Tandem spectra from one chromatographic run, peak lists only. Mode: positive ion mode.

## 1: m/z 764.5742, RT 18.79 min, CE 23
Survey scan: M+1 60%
mz,intensity
102.1276,100
227.2378,6
337.8959,6
607.3895,11
663.4552,20

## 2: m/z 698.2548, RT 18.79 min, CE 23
mz,intensity
102.1276,100
190.8635,13
210.9254,12
214.8936,12
221.0845,33
239.0948,22
295.1030,51
299.0618,19
313.1149,12
369.1212,44
397.3314,16
481.4238,23
489.4961,13
509.4547,27
537.4863,21

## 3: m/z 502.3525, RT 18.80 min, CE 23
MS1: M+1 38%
mz,intensity
57.9548,33
57.9641,37
107.9666,40
232.2600,34
281.0504,56
299.0617,97
378.2580,34
378.6512,43
415.0374,100

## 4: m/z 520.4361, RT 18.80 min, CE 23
mz,intensity
72.9328,81
303.7530,82
514.0625,100

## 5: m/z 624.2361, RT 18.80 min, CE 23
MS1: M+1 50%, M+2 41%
mz,intensity
74.0221,44
82.8695,49
231.1627,51
235.2590,48
239.0945,100
278.0164,51
295.1025,87

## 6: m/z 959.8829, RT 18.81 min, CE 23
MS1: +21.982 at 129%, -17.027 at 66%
mz,intensity
102.1277,100
217.8687,14
289.8726,14
291.3570,14
497.7028,15
596.8364,15
619.0753,16
815.4932,14

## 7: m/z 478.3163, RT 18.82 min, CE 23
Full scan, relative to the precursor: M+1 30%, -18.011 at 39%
mz,intensity
51.4599,90
63.4450,70
63.4609,85
66.2897,87
167.3371,80
232.0688,76
239.8706,82
303.5164,100
388.6442,88

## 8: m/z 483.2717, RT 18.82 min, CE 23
mz,intensity
52.9216,6
89.0598,16
107.9668,32
125.0432,6
177.1116,7
209.1174,8
327.2008,7
399.1779,100
467.3565,17

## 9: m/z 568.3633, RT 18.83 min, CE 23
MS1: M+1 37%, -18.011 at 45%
mz,intensity
66.9972,24
107.9671,35
135.9636,19
136.0837,22
185.0158,20
483.2725,100

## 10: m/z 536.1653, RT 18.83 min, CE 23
mz,intensity
263.1938,27
279.8189,24
281.0508,27
299.0613,100
347.6634,25
362.3443,27
415.0364,59
520.7244,23
530.3589,24

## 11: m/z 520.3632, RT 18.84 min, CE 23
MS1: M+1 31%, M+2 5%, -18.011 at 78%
mz,intensity
77.0703,95
138.9895,86
144.0449,92
238.2959,93
371.7981,100

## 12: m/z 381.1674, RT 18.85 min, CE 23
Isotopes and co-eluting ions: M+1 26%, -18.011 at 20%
mz,intensity
380.3524,1
381.1671,100
381.2978,7
381.3556,1

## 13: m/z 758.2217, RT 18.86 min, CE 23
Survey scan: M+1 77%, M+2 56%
mz,intensity
125.0111,3
149.0448,17
167.0556,5
221.0846,20
225.0435,10
239.0952,20
281.0509,42
284.1682,3
295.1035,6
299.0617,100
341.0194,11
355.0701,47
359.0287,36
359.0548,5
369.1220,5
415.0364,46
415.0690,4
429.0886,69
475.0028,6
503.1072,53
504.1078,4
758.2219,6

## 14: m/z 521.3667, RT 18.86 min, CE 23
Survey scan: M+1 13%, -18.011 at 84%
mz,intensity
69.0657,97
85.9393,92
143.0536,92
144.9344,93
191.9763,91
208.9307,100
412.1308,97

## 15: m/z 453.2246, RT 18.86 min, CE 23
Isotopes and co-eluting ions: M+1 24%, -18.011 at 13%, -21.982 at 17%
mz,intensity
65.8970,3
81.0698,5
89.0593,2
100.0880,3
127.1115,3
155.1436,3
275.8932,2
450.2435,3
453.2246,100

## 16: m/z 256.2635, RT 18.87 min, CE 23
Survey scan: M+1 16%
mz,intensity
256.1857,1
256.2632,100

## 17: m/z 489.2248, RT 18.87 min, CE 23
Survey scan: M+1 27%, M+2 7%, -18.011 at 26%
mz,intensity
377.1886,1
400.9841,1
433.2496,1
489.2243,100

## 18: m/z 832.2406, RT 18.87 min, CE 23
mz,intensity
125.0702,4
149.0447,4
202.0900,6
221.0846,16
225.0430,5
239.0951,16
260.0274,4
281.0518,13
299.0619,30
318.3148,4
355.0698,100
359.0282,9
368.0598,5
373.0813,5
415.0365,16
429.0884,17
448.3257,4
489.0520,4
503.1122,5
542.9388,4
767.5601,4

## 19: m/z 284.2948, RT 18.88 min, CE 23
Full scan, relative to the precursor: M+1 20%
mz,intensity
284.2946,100

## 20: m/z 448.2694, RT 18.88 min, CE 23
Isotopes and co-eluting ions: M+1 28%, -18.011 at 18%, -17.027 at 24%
mz,intensity
56.6666,78
56.8718,78
60.3638,78
64.5168,76
75.7978,100
82.4558,76
89.2493,87
169.7020,77
237.1030,76
248.4068,96
281.4191,76
347.8264,83

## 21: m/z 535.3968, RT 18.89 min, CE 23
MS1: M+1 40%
mz,intensity
67.9448,1
131.0578,1
184.9286,1
257.0482,1
281.0508,2
299.0616,2
369.3006,1
399.1788,2
500.5029,1
503.1057,2
535.3964,100

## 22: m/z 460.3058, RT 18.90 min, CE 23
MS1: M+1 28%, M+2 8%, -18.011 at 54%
mz,intensity
50.0482,80
82.9448,100
151.9178,73
372.4268,81
447.4860,84

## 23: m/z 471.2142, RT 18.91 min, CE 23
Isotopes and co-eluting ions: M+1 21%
mz,intensity
56.0507,2
102.9245,2
260.8670,2
382.6967,2
471.2141,100

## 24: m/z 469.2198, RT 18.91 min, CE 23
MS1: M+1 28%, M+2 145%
mz,intensity
98.8945,3
154.1735,3
164.1498,2
220.2533,2
290.0294,2
410.1603,3
439.7180,2
441.7071,2
469.2195,100

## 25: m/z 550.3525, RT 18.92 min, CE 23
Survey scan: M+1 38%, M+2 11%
mz,intensity
93.8568,100
99.9912,94
132.9251,81
222.9405,78
355.3176,78
392.0503,76

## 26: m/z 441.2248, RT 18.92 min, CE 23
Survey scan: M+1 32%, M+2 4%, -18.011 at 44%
mz,intensity
441.2246,100
441.2979,5

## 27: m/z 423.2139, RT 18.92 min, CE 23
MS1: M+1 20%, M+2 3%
mz,intensity
89.0597,1
101.0011,1
120.8970,1
129.8867,1
130.8546,1
423.2140,100

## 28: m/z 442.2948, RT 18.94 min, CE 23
mz,intensity
52.9363,89
65.9178,86
153.1514,95
196.7900,100
252.7430,89

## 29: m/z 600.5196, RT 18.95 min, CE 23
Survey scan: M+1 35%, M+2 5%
mz,intensity
67.9540,97
121.1282,94
122.8762,79
131.9796,83
133.0857,100
169.0128,84
303.7757,89
355.1806,91
491.0734,89

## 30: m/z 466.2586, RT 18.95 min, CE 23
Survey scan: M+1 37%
mz,intensity
51.9614,46
85.9026,49
91.9653,44
107.9667,56
140.9744,55
208.9633,48
356.9411,48
381.1672,100

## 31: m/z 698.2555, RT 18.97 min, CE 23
mz,intensity
88.9504,15
102.1277,100
105.0709,14
139.0692,13
160.8624,14
221.0844,59
239.0950,24
295.1034,43
299.0623,23
346.4214,13
359.1088,15
369.1221,61
509.4569,51

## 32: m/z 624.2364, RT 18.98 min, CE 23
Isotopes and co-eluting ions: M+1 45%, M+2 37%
mz,intensity
98.0235,47
108.0467,46
232.7827,70
295.1036,100
336.0379,54
369.1223,65
409.7010,49

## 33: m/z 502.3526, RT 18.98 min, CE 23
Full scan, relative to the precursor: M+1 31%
mz,intensity
55.9435,40
149.1506,36
167.0556,63
231.0913,39
281.0525,46
299.0618,100
317.7973,47
347.1069,40
384.6939,43
415.0363,71
478.3936,38

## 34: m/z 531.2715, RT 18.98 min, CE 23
mz,intensity
65.0331,3
77.9391,3
138.0473,3
214.0793,3
220.8537,3
259.0914,2
491.4794,3
531.2717,100

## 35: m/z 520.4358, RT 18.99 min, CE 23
mz,intensity
68.3234,89
71.7281,100
85.9330,88
115.1157,96
195.1759,90
301.5287,95
335.4526,95

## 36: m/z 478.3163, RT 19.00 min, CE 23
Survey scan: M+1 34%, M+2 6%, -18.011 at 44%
mz,intensity
56.7263,79
57.1151,89
60.1558,77
61.2450,87
62.8490,93
81.7141,98
83.9679,93
93.1834,85
151.8729,98
162.7134,89
187.4108,82
309.2137,85
390.5652,100

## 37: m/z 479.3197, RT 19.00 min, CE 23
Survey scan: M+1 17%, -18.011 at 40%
mz,intensity
55.0137,80
97.8548,100
463.1680,96

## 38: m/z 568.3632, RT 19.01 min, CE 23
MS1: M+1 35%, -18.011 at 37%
mz,intensity
93.0718,12
389.9331,17
452.3073,16
483.2714,100

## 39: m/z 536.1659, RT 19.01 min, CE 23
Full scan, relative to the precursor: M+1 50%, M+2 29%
mz,intensity
132.1656,24
141.1201,23
149.9750,20
178.8199,22
281.0517,27
299.0612,100
344.9806,25
350.2228,22
415.0369,77
472.0356,25
503.1075,57

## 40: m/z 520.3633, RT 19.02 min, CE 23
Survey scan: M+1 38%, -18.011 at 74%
mz,intensity
121.0635,96
165.0182,88
179.0175,99
260.1586,96
300.0652,87
389.7912,88
404.7433,74
433.7184,100
451.3439,82
485.3669,85
511.5247,90

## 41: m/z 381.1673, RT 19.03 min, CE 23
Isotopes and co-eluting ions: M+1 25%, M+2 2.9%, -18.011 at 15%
mz,intensity
88.9187,1
381.1671,100

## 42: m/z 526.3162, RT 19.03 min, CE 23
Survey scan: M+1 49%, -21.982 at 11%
mz,intensity
55.9970,8
107.9669,22
133.0857,9
327.2013,29
389.0226,9
427.3927,9
441.2242,100
470.5217,8
514.6083,9

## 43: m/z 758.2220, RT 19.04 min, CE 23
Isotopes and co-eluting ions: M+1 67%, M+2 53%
mz,intensity
149.0449,7
167.0558,6
221.0841,17
225.0434,10
239.0954,15
281.0513,34
295.1034,9
299.0618,100
313.1135,4
341.0175,12
355.0700,43
359.0291,35
369.1235,4
415.0365,47
429.0889,65
429.1244,5
475.0015,3
503.1072,55
504.1085,5
758.2263,5

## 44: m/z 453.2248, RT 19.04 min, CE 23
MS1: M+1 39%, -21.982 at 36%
mz,intensity
57.0699,4
57.9151,2
71.0855,3
78.9773,2
81.0698,5
95.0854,3
127.1118,4
155.1431,3
183.1740,3
413.0786,2
453.2245,100

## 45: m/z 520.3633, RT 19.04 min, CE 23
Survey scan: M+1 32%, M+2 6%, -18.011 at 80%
mz,intensity
108.0139,66
111.1362,77
418.8744,63
452.5383,69
453.2256,100
512.3290,73

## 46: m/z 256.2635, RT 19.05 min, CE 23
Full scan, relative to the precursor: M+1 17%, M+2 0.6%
mz,intensity
256.1857,1
256.2632,100

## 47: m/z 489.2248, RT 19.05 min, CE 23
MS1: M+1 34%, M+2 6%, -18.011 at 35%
mz,intensity
86.0340,1
127.1123,1
418.9968,1
433.2499,1
489.2245,100

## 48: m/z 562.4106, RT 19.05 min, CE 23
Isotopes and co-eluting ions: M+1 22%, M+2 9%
mz,intensity
75.9948,69
87.9060,66
150.0733,72
184.1786,70
212.1862,76
256.1955,84
291.9696,73
339.2316,70
372.0132,69
475.0032,100
483.0643,71

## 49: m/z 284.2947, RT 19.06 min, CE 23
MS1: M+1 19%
mz,intensity
284.2946,100

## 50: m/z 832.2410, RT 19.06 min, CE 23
mz,intensity
221.0848,11
222.1046,5
224.9169,6
239.0946,13
270.0022,5
281.0512,10
299.0620,34
341.0188,6
355.0699,100
359.0283,9
415.0370,11
429.0898,21
503.1082,14
797.5366,6

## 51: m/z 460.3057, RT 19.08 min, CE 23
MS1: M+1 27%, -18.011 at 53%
mz,intensity
68.9261,62
82.9451,100
104.1388,58
429.0925,59

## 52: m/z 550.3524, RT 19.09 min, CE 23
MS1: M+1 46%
mz,intensity
101.9611,100
111.8576,92
187.1787,85
273.2361,98
454.8455,85
481.8236,79
504.2490,90

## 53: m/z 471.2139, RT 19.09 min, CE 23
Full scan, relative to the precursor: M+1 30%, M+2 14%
mz,intensity
85.8686,2
255.7587,2
261.7451,2
471.2138,100

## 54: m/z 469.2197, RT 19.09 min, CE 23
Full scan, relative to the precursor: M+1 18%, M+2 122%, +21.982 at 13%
mz,intensity
104.1147,2
143.8729,2
227.8388,2
469.2195,100

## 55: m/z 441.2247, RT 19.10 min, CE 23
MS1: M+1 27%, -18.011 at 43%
mz,intensity
441.1908,5
441.2243,100
441.2975,5

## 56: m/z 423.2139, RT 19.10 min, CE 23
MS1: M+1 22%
mz,intensity
54.0627,1
89.0597,2
133.0856,2
146.0712,1
177.1122,1
278.8500,1
423.2140,100

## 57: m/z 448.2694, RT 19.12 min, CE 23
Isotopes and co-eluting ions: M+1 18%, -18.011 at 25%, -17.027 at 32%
mz,intensity
81.9115,68
86.8181,100
111.5850,71
116.4550,74
146.9157,75
179.7505,72
408.7074,73

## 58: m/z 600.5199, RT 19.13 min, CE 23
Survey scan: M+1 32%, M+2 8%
mz,intensity
110.9523,73
133.0861,79
137.1276,69
209.1082,84
233.7746,86
415.2552,100
443.0328,85
474.0688,84
481.2993,77

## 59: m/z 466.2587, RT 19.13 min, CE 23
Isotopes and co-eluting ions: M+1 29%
mz,intensity
55.0831,39
99.9348,44
117.9737,44
120.0542,48
190.9840,38
214.0525,42
253.2191,38
299.3396,40
335.0284,43
381.1673,100
399.9141,43

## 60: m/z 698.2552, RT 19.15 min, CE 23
mz,intensity
94.9658,12
102.1276,100
202.0657,18
221.0843,34
225.0430,19
239.0954,27
268.9771,10
295.1027,41
369.1218,33
369.9786,11
397.3308,15
425.3608,17
482.7839,11
509.4554,26
537.4857,17
627.1837,11

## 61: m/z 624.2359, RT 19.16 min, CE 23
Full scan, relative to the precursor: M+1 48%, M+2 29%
mz,intensity
129.8911,64
161.0581,74
184.1018,69
203.7719,71
229.0617,71
239.0954,100
249.7907,71
271.3290,65

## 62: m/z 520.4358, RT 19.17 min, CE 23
mz,intensity
67.8897,81
69.9962,98
107.8615,90
160.9620,95
173.8225,98
178.8410,96
183.8365,100
260.9133,95
328.8950,87
457.3604,93

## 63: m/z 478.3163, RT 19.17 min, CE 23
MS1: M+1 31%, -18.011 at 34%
mz,intensity
61.9574,79
66.2422,81
79.6588,94
85.8615,79
85.9616,100
94.8099,70
103.1072,76
104.4265,75
110.2283,97
117.4959,75
133.4760,76
178.2606,96

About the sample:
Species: Homo sapiens
MS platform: Thermo Orbitrap Exploris 240
Sample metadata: treatment: mock infection; strain: HFF-hTERT fibroblasts; time: 24 hours post infection; material: cultured fibroblast cells; sample source: Primary human fibroblast cells (HFF)
Dataset: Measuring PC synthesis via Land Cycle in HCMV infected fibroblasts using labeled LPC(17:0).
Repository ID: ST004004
